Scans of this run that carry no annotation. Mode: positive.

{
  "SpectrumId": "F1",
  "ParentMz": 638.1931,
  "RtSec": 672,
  "Mz": [163.009, 547.363, 554.377, 635.434, 636.406],
  "relInt": [30, 32, 29, 100, 40]
}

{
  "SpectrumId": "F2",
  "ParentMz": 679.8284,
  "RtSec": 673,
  "Mz": [117.096, 380.250, 389.254, 409.270, 438.291, 447.297, 467.312, 496.334, 505.337, 525.353],
  "relInt": [55, 56, 63, 86, 100, 48, 83, 69, 47, 46]
}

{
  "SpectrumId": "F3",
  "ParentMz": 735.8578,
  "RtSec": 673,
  "Mz": [117.097, 132.104, 686.804, 687.142, 687.475, 687.806, 716.159, 716.489, 716.827, 733.175],
  "relInt": [32, 25, 46, 100, 68, 25, 71, 54, 42, 24]
}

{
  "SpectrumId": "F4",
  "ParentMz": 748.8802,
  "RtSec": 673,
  "Mz": [438.291, 533.347, 686.813, 687.145, 701.479, 701.816, 702.148, 745.162, 745.506, 745.839],
  "relInt": [59, 30, 33, 34, 73, 100, 32, 36, 78, 48]
}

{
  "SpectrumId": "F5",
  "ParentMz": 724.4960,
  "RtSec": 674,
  "Mz": [132.108, 701.484, 701.816, 702.150, 702.483, 702.821, 720.827, 721.166, 721.494, 721.836],
  "relInt": [11, 88, 100, 73, 31, 14, 14, 23, 18, 7]
}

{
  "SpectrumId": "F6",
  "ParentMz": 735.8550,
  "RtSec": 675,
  "Mz": [117.096, 447.296, 467.310, 482.315, 686.806, 687.141, 687.475, 687.815, 716.156, 716.502],
  "relInt": [29, 35, 29, 32, 80, 100, 97, 49, 31, 38]
}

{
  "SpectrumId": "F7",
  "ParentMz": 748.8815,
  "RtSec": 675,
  "Mz": [447.295, 504.330, 533.355, 686.805, 687.139, 701.485, 701.817, 745.167, 745.508, 745.840],
  "relInt": [54, 53, 51, 52, 72, 97, 88, 68, 100, 57]
}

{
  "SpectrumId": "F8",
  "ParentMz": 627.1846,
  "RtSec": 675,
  "Mz": [158.969, 624.037, 624.093, 624.456, 624.956, 625.457],
  "relInt": [19, 15, 16, 100, 91, 45]
}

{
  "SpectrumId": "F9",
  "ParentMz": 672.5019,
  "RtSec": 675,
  "Mz": [99.086, 108.091, 115.079, 117.096, 157.127, 175.137, 447.296, 505.336, 670.450, 670.948],
  "relInt": [43, 95, 54, 65, 49, 84, 53, 48, 42, 100]
}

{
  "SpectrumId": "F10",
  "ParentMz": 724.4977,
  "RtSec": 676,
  "Mz": [132.107, 701.481, 701.815, 702.149, 702.483, 702.821, 720.826, 721.162, 721.497, 721.831],
  "relInt": [18, 85, 100, 75, 35, 11, 46, 65, 45, 23]
}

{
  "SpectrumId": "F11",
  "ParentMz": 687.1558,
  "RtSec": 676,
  "Mz": [380.247, 409.271, 438.291, 447.293, 467.311, 496.330, 505.335, 621.418, 679.460, 685.456],
  "relInt": [46, 68, 71, 76, 77, 53, 54, 49, 80, 100]
}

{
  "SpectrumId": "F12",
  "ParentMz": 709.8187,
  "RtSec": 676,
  "Mz": [686.803, 687.138, 687.473, 687.806, 688.142, 706.482, 707.470, 707.717, 707.974, 708.221],
  "relInt": [74, 100, 58, 30, 14, 4, 6, 7, 6, 4]
}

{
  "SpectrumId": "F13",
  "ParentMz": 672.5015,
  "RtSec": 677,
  "Mz": [87.050, 108.091, 117.095, 137.111, 157.126, 313.197, 447.292, 670.452, 670.690, 670.939],
  "relInt": [73, 87, 88, 59, 52, 45, 51, 51, 54, 100]
}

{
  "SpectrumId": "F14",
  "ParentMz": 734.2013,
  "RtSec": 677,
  "Mz": [395.252, 424.273, 438.286, 447.296, 686.805, 687.138, 687.468, 687.809, 731.159, 731.499],
  "relInt": [24, 24, 23, 22, 84, 100, 60, 31, 38, 23]
}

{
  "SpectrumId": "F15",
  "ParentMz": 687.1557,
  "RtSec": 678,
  "Mz": [389.253, 409.270, 438.289, 447.295, 467.310, 496.329, 505.336, 621.421, 679.460, 685.454],
  "relInt": [54, 66, 79, 74, 71, 53, 51, 55, 73, 100]
}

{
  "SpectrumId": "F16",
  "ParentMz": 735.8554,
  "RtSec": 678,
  "Mz": [117.095, 409.270, 424.275, 438.291, 453.296, 482.318, 569.378, 686.802, 687.138, 687.472],
  "relInt": [37, 53, 52, 48, 52, 57, 38, 81, 100, 74]
}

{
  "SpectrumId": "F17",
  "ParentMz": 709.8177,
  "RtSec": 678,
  "Mz": [686.804, 687.138, 687.472, 687.808, 688.140, 706.155, 706.485, 706.821, 707.471, 707.972],
  "relInt": [73, 100, 72, 33, 11, 12, 15, 10, 7, 7]
}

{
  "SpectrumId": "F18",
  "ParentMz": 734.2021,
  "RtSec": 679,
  "Mz": [175.136, 409.271, 447.295, 467.309, 496.334, 511.338, 686.805, 687.141, 687.476, 731.162],
  "relInt": [29, 29, 33, 30, 33, 43, 100, 100, 70, 43]
}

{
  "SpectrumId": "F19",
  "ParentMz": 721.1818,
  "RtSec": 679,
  "Mz": [132.106, 389.253, 467.309, 701.481, 701.815, 702.149, 702.478, 702.965, 718.478, 719.476],
  "relInt": [30, 22, 21, 100, 100, 73, 32, 20, 34, 20]
}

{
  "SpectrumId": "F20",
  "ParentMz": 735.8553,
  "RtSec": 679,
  "Mz": [409.268, 419.265, 438.291, 467.313, 482.317, 511.339, 686.806, 687.144, 687.476, 733.494],
  "relInt": [50, 41, 44, 39, 44, 48, 79, 100, 82, 52]
}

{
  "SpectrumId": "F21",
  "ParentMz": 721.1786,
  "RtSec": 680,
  "Mz": [117.096, 132.105, 447.293, 467.313, 701.479, 701.818, 702.154, 718.727, 718.977, 719.479],
  "relInt": [26, 39, 32, 26, 86, 100, 81, 26, 47, 28]
}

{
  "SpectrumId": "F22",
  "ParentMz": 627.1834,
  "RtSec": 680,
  "Mz": [624.031, 624.451, 625.444],
  "relInt": [48, 100, 62]
}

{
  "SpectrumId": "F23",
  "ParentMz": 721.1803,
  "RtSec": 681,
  "Mz": [117.096, 389.253, 431.283, 447.290, 679.461, 701.479, 701.815, 702.154, 718.724, 718.975],
  "relInt": [47, 44, 43, 49, 44, 100, 54, 48, 67, 43]
}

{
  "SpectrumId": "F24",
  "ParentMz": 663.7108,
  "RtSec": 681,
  "Mz": [133.090, 158.968, 391.241, 417.274, 562.365, 591.395, 660.188, 660.437, 661.393, 661.450],
  "relInt": [40, 41, 75, 43, 51, 48, 56, 100, 40, 56]
}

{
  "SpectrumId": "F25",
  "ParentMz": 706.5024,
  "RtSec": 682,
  "Mz": [686.806, 687.140, 687.473, 687.811, 688.146, 702.976, 703.229, 703.480, 703.729, 703.978],
  "relInt": [95, 100, 55, 23, 11, 12, 24, 22, 13, 6]
}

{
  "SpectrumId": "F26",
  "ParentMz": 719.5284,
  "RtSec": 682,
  "Mz": [389.251, 409.275, 431.281, 447.290, 460.305, 467.311, 679.463, 716.150, 716.489, 716.825],
  "relInt": [46, 46, 46, 50, 46, 46, 51, 50, 100, 55]
}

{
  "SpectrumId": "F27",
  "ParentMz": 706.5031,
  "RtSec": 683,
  "Mz": [621.420, 686.803, 687.139, 687.471, 687.805, 702.975, 703.223, 703.478, 703.726, 703.975],
  "relInt": [6, 100, 96, 56, 23, 19, 26, 27, 19, 10]
}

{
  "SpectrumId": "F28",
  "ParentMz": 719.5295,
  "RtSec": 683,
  "Mz": [117.096, 409.268, 447.294, 467.815, 489.322, 563.377, 716.154, 716.488, 716.825, 717.491],
  "relInt": [97, 66, 96, 72, 73, 63, 82, 100, 81, 78]
}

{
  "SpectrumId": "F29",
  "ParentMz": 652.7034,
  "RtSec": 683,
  "Mz": [419.264, 439.283, 461.298, 533.842, 621.413, 649.170, 649.439, 649.688, 649.941],
  "relInt": [24, 30, 18, 19, 20, 23, 100, 32, 32]
}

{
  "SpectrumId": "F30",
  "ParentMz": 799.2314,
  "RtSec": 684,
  "Mz": [409.267, 438.294, 467.311, 496.332, 686.805, 687.139, 721.161, 735.509, 735.845, 795.539],
  "relInt": [62, 86, 93, 65, 92, 60, 77, 100, 73, 80]
}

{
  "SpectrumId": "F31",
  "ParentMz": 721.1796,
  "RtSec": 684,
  "Mz": [117.096, 375.235, 409.268, 431.284, 433.280, 438.289, 447.297, 460.303, 467.310, 679.463],
  "relInt": [70, 75, 100, 96, 69, 80, 88, 92, 77, 73]
}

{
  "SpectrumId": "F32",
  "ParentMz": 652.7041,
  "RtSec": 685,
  "Mz": [89.066, 115.080, 409.269, 446.299, 475.313, 649.182, 649.424, 649.687, 650.429, 650.931],
  "relInt": [30, 35, 29, 31, 38, 76, 100, 38, 66, 34]
}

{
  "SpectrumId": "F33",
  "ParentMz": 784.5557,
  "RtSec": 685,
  "Mz": [409.271, 497.328, 686.804, 720.829, 721.156, 721.505, 735.505, 735.833, 736.167, 736.497],
  "relInt": [34, 44, 38, 40, 68, 37, 100, 43, 45, 38]
}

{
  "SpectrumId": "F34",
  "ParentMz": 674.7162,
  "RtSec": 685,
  "Mz": [115.080, 117.094, 233.176, 447.291, 467.315, 505.335, 612.409, 621.425, 672.129, 672.462],
  "relInt": [64, 100, 77, 82, 95, 64, 80, 93, 65, 59]
}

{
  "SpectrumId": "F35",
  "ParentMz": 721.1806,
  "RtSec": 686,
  "Mz": [117.095, 409.267, 431.280, 433.280, 438.290, 460.304, 467.309, 489.321, 518.341, 576.385],
  "relInt": [82, 76, 86, 69, 100, 97, 71, 69, 61, 61]
}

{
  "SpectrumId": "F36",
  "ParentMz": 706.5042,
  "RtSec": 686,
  "Mz": [409.270, 438.289, 447.294, 496.331, 679.457, 686.803, 687.137, 687.474, 703.228, 703.479],
  "relInt": [51, 81, 46, 50, 45, 78, 98, 51, 100, 92]
}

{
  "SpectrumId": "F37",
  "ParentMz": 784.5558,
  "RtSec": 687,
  "Mz": [409.269, 706.147, 706.484, 720.831, 721.162, 721.497, 735.502, 735.829, 736.168, 736.501],
  "relInt": [85, 71, 98, 100, 65, 71, 87, 84, 61, 47]
}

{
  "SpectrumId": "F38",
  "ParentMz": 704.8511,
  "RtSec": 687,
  "Mz": [380.249, 438.291, 467.311, 621.423, 679.459, 701.478, 701.813, 702.146, 702.483, 703.225],
  "relInt": [34, 45, 46, 34, 44, 65, 100, 77, 34, 71]
}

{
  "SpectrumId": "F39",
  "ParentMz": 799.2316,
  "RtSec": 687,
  "Mz": [380.249, 496.332, 519.338, 525.852, 706.485, 706.822, 720.824, 721.166, 721.489, 735.506],
  "relInt": [51, 64, 52, 53, 77, 83, 73, 79, 100, 67]
}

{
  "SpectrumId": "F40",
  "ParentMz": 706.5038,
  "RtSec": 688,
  "Mz": [409.268, 438.288, 447.295, 467.314, 496.333, 621.419, 686.804, 703.222, 703.479, 703.726],
  "relInt": [78, 77, 100, 89, 82, 70, 76, 93, 99, 80]
}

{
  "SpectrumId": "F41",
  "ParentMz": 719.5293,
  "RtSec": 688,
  "Mz": [402.264, 409.269, 431.282, 433.280, 438.288, 460.302, 467.311, 489.321, 491.317, 679.459],
  "relInt": [100, 70, 87, 64, 69, 76, 74, 73, 65, 61]
}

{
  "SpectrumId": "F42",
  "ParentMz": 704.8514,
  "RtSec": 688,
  "Mz": [380.248, 438.290, 467.311, 496.332, 621.417, 679.458, 701.814, 702.147, 702.974, 703.227],
  "relInt": [72, 91, 73, 87, 78, 81, 82, 86, 78, 100]
}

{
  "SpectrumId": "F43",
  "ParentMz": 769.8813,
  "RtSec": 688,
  "Mz": [446.293, 475.309, 504.333, 706.150, 706.489, 706.820, 720.829, 721.166, 721.496, 721.827],
  "relInt": [31, 29, 29, 44, 46, 28, 63, 100, 68, 42]
}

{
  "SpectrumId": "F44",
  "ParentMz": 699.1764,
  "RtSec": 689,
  "Mz": [380.249, 389.252, 409.270, 438.290, 438.789, 447.298, 467.313, 496.332, 505.334, 525.352],
  "relInt": [58, 50, 69, 100, 52, 49, 74, 72, 43, 50]
}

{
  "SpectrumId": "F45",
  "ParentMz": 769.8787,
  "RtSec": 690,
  "Mz": [417.271, 706.155, 706.490, 706.824, 720.830, 721.160, 721.496, 737.501, 750.520, 767.522],
  "relInt": [38, 58, 99, 50, 52, 100, 79, 39, 39, 40]
}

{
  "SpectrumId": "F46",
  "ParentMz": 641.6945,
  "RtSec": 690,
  "Mz": [115.082, 395.259, 540.361, 574.389, 576.388, 577.374, 637.948, 638.428, 638.682, 638.773],
  "relInt": [46, 59, 79, 49, 49, 52, 52, 92, 55, 100]
}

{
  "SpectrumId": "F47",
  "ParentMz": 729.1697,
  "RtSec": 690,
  "Mz": [706.155, 706.488, 706.822, 707.159, 707.492, 711.223, 726.159, 726.491, 726.824, 727.153],
  "relInt": [85, 100, 64, 33, 12, 3, 3, 4, 3, 3]
}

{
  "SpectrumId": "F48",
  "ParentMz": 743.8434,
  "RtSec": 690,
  "Mz": [132.106, 720.829, 721.163, 721.496, 721.835, 722.161, 722.499, 740.179, 740.512, 740.837],
  "relInt": [12, 99, 100, 77, 47, 12, 7, 5, 11, 9]
}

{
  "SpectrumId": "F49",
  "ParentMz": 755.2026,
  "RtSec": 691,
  "Mz": [117.094, 453.296, 706.155, 706.486, 706.816, 707.153, 707.489, 735.502, 735.834, 736.171],
  "relInt": [15, 20, 63, 100, 31, 36, 16, 23, 41, 24]
}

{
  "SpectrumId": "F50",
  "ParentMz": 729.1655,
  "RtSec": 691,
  "Mz": [706.152, 706.488, 706.823, 707.156, 707.492, 707.829, 725.503, 725.840, 726.161, 726.485],
  "relInt": [78, 100, 67, 30, 12, 5, 3, 3, 3, 3]
}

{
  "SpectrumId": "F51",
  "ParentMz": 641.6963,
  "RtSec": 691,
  "Mz": [570.378, 640.175],
  "relInt": [89, 100]
}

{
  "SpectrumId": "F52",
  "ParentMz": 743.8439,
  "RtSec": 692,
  "Mz": [132.107, 720.827, 721.163, 721.499, 721.833, 722.164, 722.499, 740.172, 740.504, 740.841],
  "relInt": [10, 86, 100, 73, 36, 18, 6, 16, 27, 18]
}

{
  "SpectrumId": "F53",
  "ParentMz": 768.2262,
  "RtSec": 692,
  "Mz": [446.286, 706.154, 706.487, 720.826, 721.163, 721.492, 764.519, 764.846, 765.193, 765.526],
  "relInt": [52, 100, 63, 63, 95, 64, 43, 58, 54, 45]
}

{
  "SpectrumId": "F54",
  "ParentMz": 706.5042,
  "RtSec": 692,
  "Mz": [380.250, 389.254, 409.271, 438.290, 447.294, 467.311, 496.331, 505.336, 621.420, 679.461],
  "relInt": [65, 73, 100, 85, 90, 88, 81, 55, 58, 68]
}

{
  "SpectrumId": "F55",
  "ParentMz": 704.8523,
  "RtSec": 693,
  "Mz": [380.249, 389.253, 409.269, 438.290, 447.295, 467.309, 496.329, 525.352, 563.376, 679.462],
  "relInt": [62, 69, 83, 100, 79, 81, 96, 62, 56, 78]
}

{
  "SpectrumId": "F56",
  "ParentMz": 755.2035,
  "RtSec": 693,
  "Mz": [380.245, 424.271, 438.289, 447.298, 482.315, 511.849, 706.151, 706.483, 706.821, 707.157],
  "relInt": [22, 21, 20, 21, 31, 18, 90, 100, 89, 38]
}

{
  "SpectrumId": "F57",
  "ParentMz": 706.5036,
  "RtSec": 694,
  "Mz": [380.248, 409.270, 438.291, 447.295, 467.310, 467.814, 496.332, 505.336, 563.379, 679.461],
  "relInt": [76, 76, 78, 100, 100, 60, 80, 67, 69, 85]
}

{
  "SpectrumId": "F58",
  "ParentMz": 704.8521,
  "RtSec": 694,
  "Mz": [380.248, 409.270, 438.292, 447.294, 467.312, 496.334, 505.335, 525.353, 621.419, 679.458],
  "relInt": [87, 97, 92, 100, 92, 89, 82, 96, 81, 92]
}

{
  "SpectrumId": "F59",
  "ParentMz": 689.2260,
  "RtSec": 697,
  "Mz": [108.092, 117.098, 166.131, 186.129, 195.153, 447.298, 685.703, 686.802, 687.141, 687.477],
  "relInt": [10, 14, 10, 9, 9, 10, 9, 89, 100, 93]
}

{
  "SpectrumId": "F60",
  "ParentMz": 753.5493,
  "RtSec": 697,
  "Mz": [175.136, 186.130, 453.297, 706.152, 706.489, 706.820, 707.157, 737.503, 750.512, 750.770],
  "relInt": [24, 28, 46, 83, 100, 71, 24, 30, 34, 27]
}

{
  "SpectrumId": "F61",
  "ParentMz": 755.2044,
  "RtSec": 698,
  "Mz": [409.266, 438.288, 453.295, 467.309, 482.318, 511.336, 540.356, 706.148, 706.486, 706.821],
  "relInt": [33, 31, 43, 33, 37, 33, 30, 48, 100, 73]
}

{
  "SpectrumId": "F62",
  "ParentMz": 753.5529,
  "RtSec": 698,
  "Mz": [482.320, 511.342, 540.358, 569.375, 706.150, 706.483, 706.817, 707.154, 750.503, 750.749],
  "relInt": [33, 22, 21, 24, 72, 100, 59, 29, 25, 22]
}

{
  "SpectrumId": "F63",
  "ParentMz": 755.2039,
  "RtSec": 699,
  "Mz": [117.094, 424.272, 438.289, 482.316, 496.335, 525.350, 706.149, 706.483, 706.816, 707.153],
  "relInt": [34, 41, 51, 48, 39, 35, 65, 100, 97, 34]
}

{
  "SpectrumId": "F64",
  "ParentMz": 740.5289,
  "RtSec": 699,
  "Mz": [373.238, 438.287, 496.329, 518.338, 525.349, 720.828, 721.157, 721.493, 736.992, 737.487],
  "relInt": [47, 43, 49, 53, 43, 66, 59, 52, 74, 100]
}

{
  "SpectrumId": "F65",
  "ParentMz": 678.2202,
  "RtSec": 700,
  "Mz": [468.310, 468.802, 526.339, 562.864, 583.386, 621.406, 642.421, 674.706, 674.952, 675.435],
  "relInt": [61, 61, 63, 62, 55, 75, 56, 100, 96, 64]
}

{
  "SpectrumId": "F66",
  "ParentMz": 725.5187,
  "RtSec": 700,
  "Mz": [706.148, 706.482, 706.816, 707.154, 707.487, 721.494, 721.828, 722.164, 722.222, 722.483],
  "relInt": [99, 100, 64, 19, 7, 5, 23, 15, 9, 14]
}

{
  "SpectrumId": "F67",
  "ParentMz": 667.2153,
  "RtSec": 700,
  "Mz": [117.094, 226.954, 504.337, 663.444, 663.690, 663.945, 664.188, 664.442, 664.938, 665.439],
  "relInt": [22, 31, 21, 46, 100, 64, 26, 74, 29, 37]
}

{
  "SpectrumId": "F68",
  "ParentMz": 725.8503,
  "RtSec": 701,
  "Mz": [467.311, 496.329, 706.152, 706.486, 706.821, 707.155, 707.491, 722.168, 722.239, 722.478],
  "relInt": [6, 6, 88, 100, 52, 22, 9, 6, 6, 8]
}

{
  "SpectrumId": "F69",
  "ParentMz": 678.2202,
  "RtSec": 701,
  "Mz": [170.034, 421.947, 497.316, 504.333, 519.342, 555.348, 642.433, 675.431, 675.498, 676.480],
  "relInt": [69, 56, 59, 56, 73, 64, 81, 59, 62, 100]
}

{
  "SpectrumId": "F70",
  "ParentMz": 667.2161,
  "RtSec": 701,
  "Mz": [438.285, 526.849, 533.865, 548.355, 663.440, 663.689, 663.942, 664.187, 664.433, 665.456],
  "relInt": [31, 33, 30, 37, 31, 92, 100, 74, 90, 53]
}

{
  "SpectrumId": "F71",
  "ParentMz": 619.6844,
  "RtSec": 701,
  "Mz": [176.072, 413.982, 540.001, 558.014, 617.456],
  "relInt": [81, 62, 95, 68, 100]
}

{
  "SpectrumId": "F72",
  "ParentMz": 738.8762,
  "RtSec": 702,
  "Mz": [380.245, 402.258, 409.270, 467.309, 489.320, 735.756, 736.485, 736.739, 736.990, 737.251],
  "relInt": [39, 40, 38, 38, 39, 39, 52, 84, 100, 65]
}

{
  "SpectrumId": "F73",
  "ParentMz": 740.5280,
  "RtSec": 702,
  "Mz": [402.267, 409.270, 431.286, 460.305, 489.324, 736.748, 736.992, 737.250, 737.500, 738.523],
  "relInt": [70, 64, 66, 62, 84, 60, 72, 100, 99, 60]
}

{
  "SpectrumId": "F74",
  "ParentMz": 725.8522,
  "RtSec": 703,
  "Mz": [186.128, 389.255, 409.271, 438.292, 467.313, 496.328, 706.153, 706.485, 706.822, 707.152],
  "relInt": [17, 17, 20, 19, 21, 17, 95, 100, 67, 26]
}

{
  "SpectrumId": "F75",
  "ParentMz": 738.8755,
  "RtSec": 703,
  "Mz": [402.265, 431.282, 438.289, 460.303, 489.323, 735.503, 736.497, 736.742, 736.993, 737.244],
  "relInt": [28, 41, 38, 29, 30, 32, 78, 100, 81, 63]
}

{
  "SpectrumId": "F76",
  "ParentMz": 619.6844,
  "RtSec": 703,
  "Mz": [158.972, 409.276, 539.999, 616.467, 617.458],
  "relInt": [26, 28, 42, 25, 100]
}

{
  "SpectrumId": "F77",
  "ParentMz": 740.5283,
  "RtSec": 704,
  "Mz": [402.260, 431.284, 460.309, 467.316, 496.331, 518.350, 723.490, 736.994, 737.240, 737.503],
  "relInt": [56, 69, 59, 81, 58, 68, 60, 94, 74, 100]
}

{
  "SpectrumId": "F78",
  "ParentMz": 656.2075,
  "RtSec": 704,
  "Mz": [133.088, 226.959, 468.300, 562.374, 652.621, 652.692, 652.938, 653.193, 653.473],
  "relInt": [32, 31, 51, 34, 38, 74, 100, 58, 37]
}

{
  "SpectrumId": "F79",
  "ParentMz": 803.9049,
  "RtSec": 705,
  "Mz": [226.956, 439.288, 725.500, 725.842, 726.170, 740.517, 740.848, 741.192, 754.854, 755.193],
  "relInt": [35, 29, 50, 53, 45, 100, 78, 33, 63, 31]
}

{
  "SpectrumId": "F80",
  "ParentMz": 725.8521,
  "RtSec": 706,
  "Mz": [409.274, 438.291, 467.311, 467.814, 496.331, 505.336, 525.355, 679.461, 706.153, 706.486],
  "relInt": [70, 100, 92, 74, 80, 65, 75, 77, 86, 76]
}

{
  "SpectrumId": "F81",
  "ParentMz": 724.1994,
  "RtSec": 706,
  "Mz": [380.250, 389.255, 409.274, 438.293, 447.297, 467.312, 496.336, 525.355, 706.156, 721.496],
  "relInt": [61, 55, 80, 100, 68, 99, 67, 62, 59, 77]
}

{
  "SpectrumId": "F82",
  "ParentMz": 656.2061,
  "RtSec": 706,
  "Mz": [216.927, 226.958, 395.254, 447.284, 482.316, 641.437, 652.450, 652.697, 652.943, 653.196],
  "relInt": [71, 94, 69, 60, 75, 76, 79, 72, 99, 100]
}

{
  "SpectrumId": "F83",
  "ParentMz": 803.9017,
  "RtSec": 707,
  "Mz": [157.127, 373.248, 725.501, 726.169, 740.171, 740.509, 740.833, 755.190, 755.534, 789.209],
  "relInt": [25, 24, 73, 59, 80, 100, 41, 38, 26, 28]
}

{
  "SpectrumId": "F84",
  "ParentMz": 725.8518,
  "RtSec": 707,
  "Mz": [380.249, 389.252, 409.272, 438.289, 447.295, 467.309, 496.333, 525.352, 621.423, 679.457],
  "relInt": [62, 59, 76, 89, 70, 87, 100, 80, 68, 65]
}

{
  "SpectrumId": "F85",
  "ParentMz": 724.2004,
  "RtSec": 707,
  "Mz": [380.246, 389.253, 409.271, 438.289, 447.293, 467.309, 496.331, 505.338, 525.352, 621.420],
  "relInt": [62, 62, 75, 79, 66, 100, 98, 62, 66, 72]
}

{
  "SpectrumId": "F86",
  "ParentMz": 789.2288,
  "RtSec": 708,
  "Mz": [388.248, 438.290, 504.326, 725.507, 725.832, 726.170, 740.175, 740.505, 740.847, 741.177],
  "relInt": [35, 59, 40, 61, 86, 62, 97, 100, 70, 70]
}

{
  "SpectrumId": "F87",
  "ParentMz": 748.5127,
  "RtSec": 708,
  "Mz": [725.500, 725.732, 725.833, 726.167, 726.502, 726.834, 727.172, 744.843, 745.828, 746.167],
  "relInt": [76, 3, 100, 64, 37, 15, 5, 3, 3, 3]
}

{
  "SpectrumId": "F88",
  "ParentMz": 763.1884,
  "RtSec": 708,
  "Mz": [725.499, 725.830, 740.174, 740.509, 740.844, 741.180, 741.516, 759.519, 759.853, 760.185],
  "relInt": [9, 7, 88, 100, 66, 36, 15, 7, 9, 6]
}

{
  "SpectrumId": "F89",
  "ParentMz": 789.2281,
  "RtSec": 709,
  "Mz": [409.263, 438.284, 504.337, 725.503, 725.837, 726.160, 740.165, 740.512, 740.838, 741.171],
  "relInt": [29, 22, 30, 54, 100, 45, 34, 86, 52, 25]
}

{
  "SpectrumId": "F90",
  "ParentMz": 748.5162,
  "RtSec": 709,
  "Mz": [725.497, 725.831, 726.165, 726.502, 726.831, 727.172, 744.833, 745.509, 745.836, 746.172],
  "relInt": [87, 100, 63, 34, 17, 5, 2, 4, 3, 4]
}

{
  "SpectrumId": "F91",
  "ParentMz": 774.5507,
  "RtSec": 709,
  "Mz": [132.104, 175.135, 725.496, 725.833, 726.165, 726.502, 726.838, 754.849, 755.191, 755.521],
  "relInt": [14, 13, 66, 100, 81, 43, 19, 27, 19, 19]
}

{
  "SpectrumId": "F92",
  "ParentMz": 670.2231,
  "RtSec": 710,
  "Mz": [656.193, 666.944, 667.195, 667.380, 667.446, 667.695, 667.789, 667.950, 668.195, 668.443],
  "relInt": [4, 44, 100, 3, 75, 47, 4, 21, 8, 3]
}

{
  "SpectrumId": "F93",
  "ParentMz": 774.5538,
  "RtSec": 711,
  "Mz": [409.275, 453.296, 725.499, 725.834, 726.164, 726.499, 726.837, 727.178, 754.852, 755.184],
  "relInt": [17, 15, 79, 100, 72, 35, 15, 16, 15, 15]
}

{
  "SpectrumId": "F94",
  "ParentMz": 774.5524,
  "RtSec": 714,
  "Mz": [395.258, 467.312, 511.339, 540.365, 569.378, 725.503, 725.834, 726.169, 726.506, 726.837],
  "relInt": [20, 23, 24, 18, 16, 76, 100, 68, 42, 16]
}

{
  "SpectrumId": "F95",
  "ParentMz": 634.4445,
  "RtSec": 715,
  "Mz": [226.955],
  "relInt": [100]
}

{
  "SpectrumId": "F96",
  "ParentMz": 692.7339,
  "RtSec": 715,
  "Mz": [226.952, 678.207, 689.214, 689.465, 689.723, 689.957],
  "relInt": [19, 42, 65, 100, 19, 33]
}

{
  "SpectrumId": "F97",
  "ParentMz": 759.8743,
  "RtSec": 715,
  "Mz": [132.108, 380.253, 438.297, 505.333, 554.891, 740.177, 740.509, 740.847, 741.174, 758.032],
  "relInt": [55, 12, 17, 12, 14, 71, 100, 59, 18, 17]
}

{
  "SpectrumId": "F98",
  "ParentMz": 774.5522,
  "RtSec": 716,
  "Mz": [395.253, 409.273, 453.290, 467.313, 496.335, 511.349, 725.502, 725.834, 726.170, 726.509],
  "relInt": [26, 31, 29, 28, 36, 28, 88, 100, 74, 37]
}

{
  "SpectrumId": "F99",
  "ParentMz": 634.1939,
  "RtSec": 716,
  "Mz": [158.971, 405.250, 631.431, 631.487],
  "relInt": [100, 77, 70, 95]
}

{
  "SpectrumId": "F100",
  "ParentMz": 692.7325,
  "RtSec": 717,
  "Mz": [158.969, 216.929, 526.358, 526.848, 570.374, 585.378, 668.144, 689.208, 689.454, 689.723],
  "relInt": [37, 34, 39, 37, 46, 32, 41, 100, 47, 77]
}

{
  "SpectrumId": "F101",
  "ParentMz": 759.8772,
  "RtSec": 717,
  "Mz": [86.102, 117.095, 132.107, 438.293, 496.328, 525.351, 740.176, 740.514, 740.836, 741.179],
  "relInt": [26, 29, 28, 32, 29, 35, 83, 100, 72, 31]
}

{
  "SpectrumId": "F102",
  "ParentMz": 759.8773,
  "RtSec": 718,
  "Mz": [117.097, 175.138, 373.240, 431.285, 505.340, 714.728, 740.183, 740.509, 740.845, 741.175],
  "relInt": [46, 32, 33, 33, 44, 33, 61, 100, 69, 53]
}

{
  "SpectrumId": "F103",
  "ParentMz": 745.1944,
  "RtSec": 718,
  "Mz": [725.502, 725.747, 725.837, 726.170, 726.503, 726.840, 727.174, 741.174, 741.522, 741.851],
  "relInt": [100, 4, 94, 53, 23, 10, 6, 3, 7, 4]
}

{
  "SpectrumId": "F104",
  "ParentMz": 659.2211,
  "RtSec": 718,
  "Mz": [644.935, 645.189, 655.941, 656.194, 656.346, 656.444, 656.696, 656.945, 657.193, 657.444],
  "relInt": [4, 3, 55, 100, 3, 73, 41, 16, 8, 3]
}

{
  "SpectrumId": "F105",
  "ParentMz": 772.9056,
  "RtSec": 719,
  "Mz": [424.274, 467.315, 482.318, 511.322, 569.383, 679.466, 725.507, 725.835, 726.179, 726.514],
  "relInt": [25, 24, 25, 22, 23, 25, 100, 85, 43, 22]
}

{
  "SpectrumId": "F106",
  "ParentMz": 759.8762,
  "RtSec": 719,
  "Mz": [226.955, 409.266, 431.282, 460.300, 467.309, 496.333, 547.371, 740.169, 740.505, 740.844],
  "relInt": [58, 68, 62, 95, 68, 70, 61, 58, 100, 82]
}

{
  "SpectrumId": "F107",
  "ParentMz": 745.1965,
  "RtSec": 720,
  "Mz": [467.317, 496.326, 725.499, 725.834, 726.169, 726.504, 726.845, 741.514, 743.008, 743.500],
  "relInt": [4, 4, 96, 100, 64, 23, 12, 10, 7, 7]
}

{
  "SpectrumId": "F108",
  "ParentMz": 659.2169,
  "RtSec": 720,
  "Mz": [645.185, 645.435, 655.939, 656.190, 656.292, 656.440, 656.692, 656.942, 657.197, 657.442],
  "relInt": [6, 4, 53, 100, 3, 88, 48, 29, 9, 3]
}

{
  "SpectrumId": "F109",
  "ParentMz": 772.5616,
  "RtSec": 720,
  "Mz": [117.096, 175.137, 409.274, 453.295, 540.360, 725.495, 725.828, 726.170, 737.499, 745.185],
  "relInt": [35, 31, 36, 68, 40, 87, 100, 62, 30, 37]
}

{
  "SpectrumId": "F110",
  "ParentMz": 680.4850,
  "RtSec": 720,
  "Mz": [151.089, 676.964, 677.218, 677.461, 677.720, 677.947, 678.196, 678.454, 678.711, 678.949],
  "relInt": [20, 27, 55, 100, 71, 65, 53, 69, 24, 26]
}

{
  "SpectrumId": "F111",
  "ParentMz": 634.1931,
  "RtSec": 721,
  "Mz": [133.088, 226.956, 389.252, 432.273, 439.288, 467.805, 630.925, 631.481, 632.413, 632.654],
  "relInt": [40, 100, 40, 59, 39, 47, 39, 59, 66, 38]
}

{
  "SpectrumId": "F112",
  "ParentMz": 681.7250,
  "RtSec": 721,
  "Mz": [497.311, 548.361, 645.185, 666.215, 666.945, 678.206, 678.464, 678.714, 678.960, 679.456],
  "relInt": [17, 29, 19, 17, 24, 70, 100, 34, 23, 64]
}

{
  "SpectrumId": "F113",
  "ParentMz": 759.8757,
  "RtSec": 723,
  "Mz": [380.254, 402.266, 409.279, 431.280, 438.290, 447.299, 489.329, 518.352, 723.479, 740.244],
  "relInt": [70, 83, 67, 100, 100, 74, 59, 70, 70, 66]
}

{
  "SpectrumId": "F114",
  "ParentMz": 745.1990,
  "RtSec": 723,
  "Mz": [438.291, 447.296, 467.314, 725.504, 725.837, 726.175, 726.508, 726.834, 743.010, 743.262],
  "relInt": [20, 16, 20, 74, 100, 70, 25, 14, 14, 16]
}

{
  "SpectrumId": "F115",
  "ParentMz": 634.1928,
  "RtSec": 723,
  "Mz": [115.080, 226.956, 374.236, 432.271, 489.322, 496.335, 525.357, 630.286, 631.435, 632.454],
  "relInt": [32, 100, 40, 33, 45, 58, 39, 35, 37, 50]
}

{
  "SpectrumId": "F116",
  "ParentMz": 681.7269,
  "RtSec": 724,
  "Mz": [226.954, 374.230, 577.884, 645.182, 665.969, 666.467, 678.202, 678.456, 678.965, 679.461],
  "relInt": [21, 22, 21, 22, 21, 27, 54, 63, 26, 100]
}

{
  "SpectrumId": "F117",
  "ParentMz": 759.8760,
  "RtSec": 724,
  "Mz": [402.262, 409.276, 431.282, 438.297, 460.305, 467.311, 489.330, 518.354, 525.353, 547.364],
  "relInt": [69, 70, 75, 76, 76, 100, 75, 69, 85, 70]
}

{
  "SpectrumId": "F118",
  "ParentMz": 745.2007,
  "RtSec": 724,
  "Mz": [380.250, 409.271, 438.293, 467.312, 554.377, 725.502, 725.838, 726.171, 726.503, 743.500],
  "relInt": [23, 23, 27, 26, 26, 99, 100, 54, 28, 24]
}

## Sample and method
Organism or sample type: Mus musculus
Instrument: impact
Preparation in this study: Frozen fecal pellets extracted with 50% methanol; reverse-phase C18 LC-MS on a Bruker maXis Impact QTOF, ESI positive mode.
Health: Chagas disease (infected)
Infection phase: post
Extract: 50% methanol
Material: feces
Time: day 17 post-infection
Treatment: Trypanosoma cruzi infection (CL+Luc)
Method: LC-MS C18 positive ESI, maXis Impact
Latitude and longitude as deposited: 32.84 N, 117.26 W
Keywords: Chagas, fecal, Trypanosoma cruzi
Repository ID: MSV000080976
